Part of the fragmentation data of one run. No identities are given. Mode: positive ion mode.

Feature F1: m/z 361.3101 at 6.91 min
MZ	RA
105.0702	3115
107.0857	6347
109.1014	6991
111.1170	2365
119.0856	3650
121.1012	4711
123.1170	3728
133.1010	5820
135.1167	4904
137.1324	1763
147.1166	5585
149.1323	4030
153.0909	1869
161.1323	9999
163.1481	3034
175.1479	4736
177.1637	2433
189.1635	4357
203.1790	3444
221.1535	2676
301.2886	4531
333.2478	4372

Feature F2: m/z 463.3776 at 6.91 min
MZ	RA
105.0702	3221
107.0858	4335
109.1014	5629
111.1170	3547
121.1012	4411
123.1168	4840
133.1011	4509
135.1168	5659
145.1011	5548
147.1166	4797
149.1323	3885
159.1166	4580
161.1323	3352
163.1478	4115
275.2731	4616
321.2390	4201
333.2778	3229
367.3358	4014
381.3513	9959
385.3466	4989
409.3461	9999
427.3572	8640

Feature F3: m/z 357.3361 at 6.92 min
MZ	RA
107.0858	4509
109.1014	5439
111.0806	3166
111.1170	3540
115.0755	1415
121.1013	6806
123.1168	2807
125.0961	3352
135.1167	9999
137.1323	1523
139.1116	4133
149.1323	6991
153.1271	3520
163.1479	5317
167.1431	1854
177.1635	3193
181.1585	1722
191.1791	2263
195.1745	1211
205.1948	1506
219.2101	1490
303.3041	2971

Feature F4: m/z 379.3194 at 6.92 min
MZ	RA
107.0857	5034
109.1015	8540
111.1170	3616
119.0857	3726
121.1012	5675
123.1168	5718
133.1011	7000
135.1166	4876
147.1169	4870
149.1324	4281
153.0905	2830
157.1010	9999
159.1168	4181
161.1323	8631
163.1478	3785
175.1481	4133
177.1637	3403
189.1633	5573
203.1788	3478
221.1533	5611
301.2881	6364
361.3114	4932

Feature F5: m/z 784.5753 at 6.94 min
MZ	RA
121.1014	246
125.0000	488
133.0858	1130
133.1011	247
184.0731	9999
189.1103	228
227.1285	225
309.2784	9613

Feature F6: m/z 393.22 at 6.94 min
MZ	RA
149.0232	456
150.0264	453
151.0287	232
157.1011	234
307.1347	987
309.1506	2973
311.1658	1593
325.1457	296
327.1612	2409
329.1768	9999
347.1874	4660
365.1978	337

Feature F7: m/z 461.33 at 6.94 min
MZ	RA
107.0858	2827
109.1014	4052
111.1170	3144
123.1168	3010
135.1166	3012
145.1013	2766
189.0908	3723
215.1067	3198
229.1219	3115
243.1376	4926
247.1326	2614
257.1534	4157
261.1480	4077
271.1688	2624
285.1842	2822
289.1783	2697
317.2083	2903
383.2930	5014
401.3037	5576
415.3184	4436
443.3041	2820
461.3361	9999

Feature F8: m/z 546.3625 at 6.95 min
MZ	RA
151.0751	334
169.0491	273
177.0545	1045
179.0701	1105
195.0650	576
205.0494	927
207.0649	2055
223.0598	3327
233.0439	397
241.0704	695
251.0546	9999
269.0651	2710
279.1222	1196
297.1330	688
307.1171	904
325.1277	780

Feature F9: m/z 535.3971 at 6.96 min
MZ	RA
133.0860	655
209.0783	567
211.0938	333
235.1305	1222
317.2076	449
335.2187	5234
391.2095	412
434.3118	1153
467.3473	539
493.3282	743
494.3317	9999

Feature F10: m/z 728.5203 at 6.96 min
MZ	RA
109.1014	584
146.9816	9999
211.2049	449
339.2888	242
413.2059	213
441.2355	244
523.4703	2983
545.4528	2773

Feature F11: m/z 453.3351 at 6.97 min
MZ	RA
107.0857	5366
109.1014	7753
119.0856	5014
121.1012	9413
123.1169	3254
133.1011	4431
135.1168	3676
147.1166	3203
161.1322	3086
163.1478	2403
177.1635	2001
189.1634	3281
191.1793	3010
203.1791	9999
217.1946	2447
249.1473	1842
263.1636	2267
343.2256	1883
357.2415	4516
369.2417	1824
435.3250	3869
453.3356	8774

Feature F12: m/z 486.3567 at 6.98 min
MZ	RA
109.1014	5986
121.1014	2433
123.1169	5654
124.1202	1695
133.1011	1976
135.1168	1733
137.1322	9999
138.1356	4509
149.1324	1859
173.1324	1781
219.1377	1498
245.1529	1891
246.1559	1485
247.1323	4108
352.3075	1557
405.3152	2795
423.3248	9555
426.3440	2820
433.3087	1788
451.3207	3720
469.3311	2536
486.3536	4843

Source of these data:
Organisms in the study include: Homo sapiens, Felis catus
Acquired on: qExactive
Study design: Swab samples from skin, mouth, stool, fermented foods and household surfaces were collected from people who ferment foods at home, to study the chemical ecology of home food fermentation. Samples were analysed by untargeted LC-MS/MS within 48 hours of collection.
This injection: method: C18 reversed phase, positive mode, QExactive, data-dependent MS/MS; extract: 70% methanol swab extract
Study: Fermentation Festival Samples GNPS
Accession: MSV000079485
